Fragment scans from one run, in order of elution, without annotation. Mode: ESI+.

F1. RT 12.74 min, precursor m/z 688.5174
    326.2657, 100
    688.5170, 21
    450.2870, 17
    327.2733, 16
    280.2545, 11
    239.2380, 11
    670.5094, 9
    308.2546, 7
    123.1135, 7
    240.2386, 6
    355.0649, 6
    371.0978, 6
    432.2776, 6
    309.2791, 6
    212.0575, 5
    313.2835, 5
    117.9924, 4
    252.2707, 4
    685.5294, 4
    314.2789, 4
    311.2972, 4
    372.0907, 4
    88.0371, 4
    223.0635, 4
    91.0564, 4
    380.7495, 4
    445.2776, 4
    117.0879, 3
    286.8495, 3
    686.3883, 3
    221.2325, 3
    686.4789, 3
    356.0686, 3
    219.1672, 3
    372.9588, 3
    395.7444, 3

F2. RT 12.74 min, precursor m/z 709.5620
    709.5611, 100
    348.2468, 14
    707.5773, 6
    707.5425, 5
    108.0868, 5
    385.2376, 4
    219.1629, 4
    268.2009, 3
    518.3536, 3
    499.1419, 3
    665.4268, 3
    566.2781, 3
    706.6402, 3
    233.1811, 2
    707.4504, 2
    284.2068, 2
    116.9358, 2
    216.1523, 2
    237.1637, 2
    267.1761, 2
    386.3072, 2
    484.9665, 2
    607.4250, 2
    680.5034, 2
    130.0959, 2
    159.1254, 2
    454.3544, 2
    131.0666, 2
    151.0690, 2
    193.1308, 2
    278.2904, 2
    455.3454, 2
    684.4495, 2
    152.9947, 2
    425.2764, 2
    661.4450, 2

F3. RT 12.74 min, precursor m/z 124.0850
    124.0851, 100
    123.0909, 13
    123.9628, 1

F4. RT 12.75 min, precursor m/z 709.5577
    709.5585, 100
    348.2514, 11
    117.0904, 4
    233.1696, 3
    99.0779, 3
    707.5776, 3
    385.2393, 3
    186.1213, 2
    349.2592, 2
    707.4246, 2
    706.6588, 2
    115.0767, 2
    341.3463, 2
    262.7079, 2
    161.1146, 2
    485.2135, 2
    706.4534, 2
    425.3389, 2
    349.2127, 2
    215.9866, 2
    605.9237, 2
    353.3270, 1
    498.1804, 1
    265.1774, 1
    103.0719, 1
    238.0543, 1
    280.1735, 1
    386.2563, 1
    592.4949, 1
    707.2145, 1
    244.8486, 1
    495.8037, 1
    166.1202, 1
    176.1404, 1
    452.6996, 1

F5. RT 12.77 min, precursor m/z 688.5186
    326.2681, 100
    688.5137, 25
    280.2617, 11
    308.2601, 11
    225.0410, 9
    355.0602, 8
    223.0589, 7
    239.2361, 7
    371.0983, 7
    404.2848, 7
    327.2652, 6
    212.0581, 6
    450.2895, 6
    299.0636, 6
    312.2991, 5
    309.2731, 4
    137.1304, 4
    301.0595, 4
    360.0343, 4
    97.0963, 4
    175.1355, 4
    285.0060, 4
    670.4999, 4
    137.1033, 4
    281.0467, 4
    671.5067, 4
    186.1236, 3
    373.0772, 3
    144.0084, 3
    159.1203, 3
    226.0469, 3
    175.0988, 3
    415.2564, 3
    432.2537, 3
    672.1735, 3
    685.5628, 3

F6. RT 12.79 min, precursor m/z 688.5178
    326.2682, 100
    688.5192, 36
    371.0982, 19
    299.0626, 15
    225.0398, 13
    327.2718, 12
    117.0903, 12
    297.0816, 12
    221.2277, 11
    223.0603, 11
    450.2905, 10
    88.0364, 9
    280.2604, 7
    359.0294, 7
    309.2738, 6
    239.2312, 6
    432.2800, 6
    686.1735, 6
    301.0636, 5
    312.2925, 5
    373.0805, 5
    670.5118, 5
    282.2664, 5
    374.0806, 5
    300.0556, 4
    451.2748, 4
    295.1033, 4
    308.2571, 4
    685.5610, 4
    686.2062, 4
    123.1101, 4
    284.8340, 4
    125.1328, 4
    166.1268, 4
    312.2614, 4
    190.9026, 4

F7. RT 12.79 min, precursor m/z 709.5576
    709.5596, 100
    348.2498, 12
    707.5680, 12
    117.0887, 7
    385.2357, 5
    706.7279, 5
    706.4714, 4
    707.1036, 3
    265.8429, 3
    281.0144, 3
    311.3020, 3
    425.3231, 3
    706.1601, 3
    256.8191, 3
    361.2886, 3
    387.2459, 3
    267.1669, 3
    663.4631, 3
    707.1658, 3
    706.2391, 2
    683.9207, 2
    273.0691, 2
    386.2364, 2
    281.1882, 2
    302.8086, 2
    353.2104, 2
    541.8543, 2
    118.0905, 2
    138.9106, 2
    380.2247, 2
    579.3533, 2
    693.5005, 2
    706.5865, 2
    387.2851, 2
    692.4443, 2
    175.1224, 2

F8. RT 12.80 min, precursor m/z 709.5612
    709.5596, 100
    117.0913, 9
    706.5419, 5
    108.0828, 5
    175.1346, 4
    707.2324, 4
    348.2448, 4
    706.4817, 4
    707.6091, 4
    460.2895, 3
    707.5421, 3
    359.2172, 3
    520.4348, 3
    115.0717, 3
    101.0880, 3
    123.0885, 3
    233.1754, 3
    333.2072, 3
    456.7054, 3
    204.0601, 3
    231.1558, 3
    268.2087, 3
    385.2285, 3
    459.9606, 3
    661.4437, 3
    140.0664, 3
    159.1190, 3
    521.3353, 3
    576.8808, 3
    706.1111, 3
    349.2630, 2
    489.3497, 2
    167.1137, 2
    547.3558, 2
    614.4084, 2

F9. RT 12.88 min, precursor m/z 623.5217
    623.5230, 100
    621.4145, 15
    291.2149, 5
    621.5062, 4
    81.0680, 4
    582.9812, 3
    602.4218, 3
    235.1595, 3
    365.2167, 3
    454.9922, 3
    166.1370, 3
    175.1324, 3
    394.2987, 3
    482.7494, 3
    163.9044, 3
    115.0752, 2
    310.3090, 2
    357.8980, 2
    81.0309, 2
    195.1419, 2
    225.1597, 2
    318.2332, 2
    342.7462, 2
    371.9758, 2
    173.1354, 2
    284.8048, 2
    358.9336, 2
    454.9564, 2
    602.5085, 2
    184.8785, 2
    189.1415, 2
    409.7703, 2
    438.8477, 2
    513.7917, 2
    582.4082, 2
    271.3224, 2

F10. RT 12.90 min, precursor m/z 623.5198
    623.5198, 100
    621.4432, 16
    117.0898, 10
    238.8272, 9
    162.9538, 8
    468.8008, 7
    230.1478, 7
    618.7449, 7
    620.4028, 7
    555.4507, 6
    163.0116, 6
    87.0871, 6
    215.9972, 6
    302.8299, 6
    484.5325, 6
    82.9433, 6
    215.1502, 6
    388.2979, 6
    441.7318, 6
    320.9700, 5
    202.1233, 5
    214.1405, 5
    217.1504, 5
    384.0100, 5
    185.1145, 5
    198.8601, 5
    360.6854, 5
    551.5541, 5
    620.4568, 5
    115.0747, 5
    172.1008, 5
    283.0346, 5
    310.2787, 5
    321.2570, 5
    329.8127, 5
    257.0990, 4

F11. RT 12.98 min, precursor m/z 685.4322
    685.4375, 100
    682.5805, 12
    355.0678, 8
    674.0341, 7
    645.0087, 7
    138.9040, 7
    137.1457, 6
    175.1323, 5
    161.1147, 5
    239.1788, 5
    282.2820, 5
    356.0791, 5
    199.1670, 5
    545.3219, 5
    683.5748, 5
    210.1233, 5
    326.2684, 5
    356.7377, 5
    525.3431, 5
    207.1721, 5
    476.9913, 5
    550.3936, 5
    603.9209, 5
    288.1039, 4
    414.2891, 4
    422.2860, 4
    171.0983, 4
    223.1461, 4
    627.7329, 4
    80.9457, 4
    103.0772, 4
    349.2557, 4
    509.3599, 4
    666.4725, 4
    669.1536, 4
    83.0600, 4

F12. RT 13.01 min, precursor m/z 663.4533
    663.4544, 100
    607.3912, 41
    495.2660, 41
    551.3276, 29
    496.2699, 26
    439.2042, 20
    608.3867, 12
    327.0774, 12
    383.1415, 9
    552.3290, 7
    440.2094, 6
    328.0786, 5
    384.1444, 5
    609.3987, 5
    251.0395, 4
    553.3322, 3
    608.4426, 3
    164.9173, 3
    497.2672, 3
    607.4677, 3
    100.0702, 2
    439.2496, 2
    173.9883, 2
    389.2668, 2
    390.0955, 2
    101.0732, 2
    211.2366, 2
    400.3987, 2
    545.8851, 2
    307.1140, 2
    351.2123, 2
    494.8631, 2
    568.8624, 2
    523.1857, 2
    525.4231, 2
    624.8737, 2

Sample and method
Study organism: Sediment community
MS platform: maXis
Study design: Standards and controls accompanying a study of the metabolome of Belizean sediment. The runs include pure compound standards, a resin blank and sediment extracts made with different solvents.
Method: maXis
Material: sediment extract
Study: Standards and Controls Relating to Belizean Sediment Metabolome Analysis
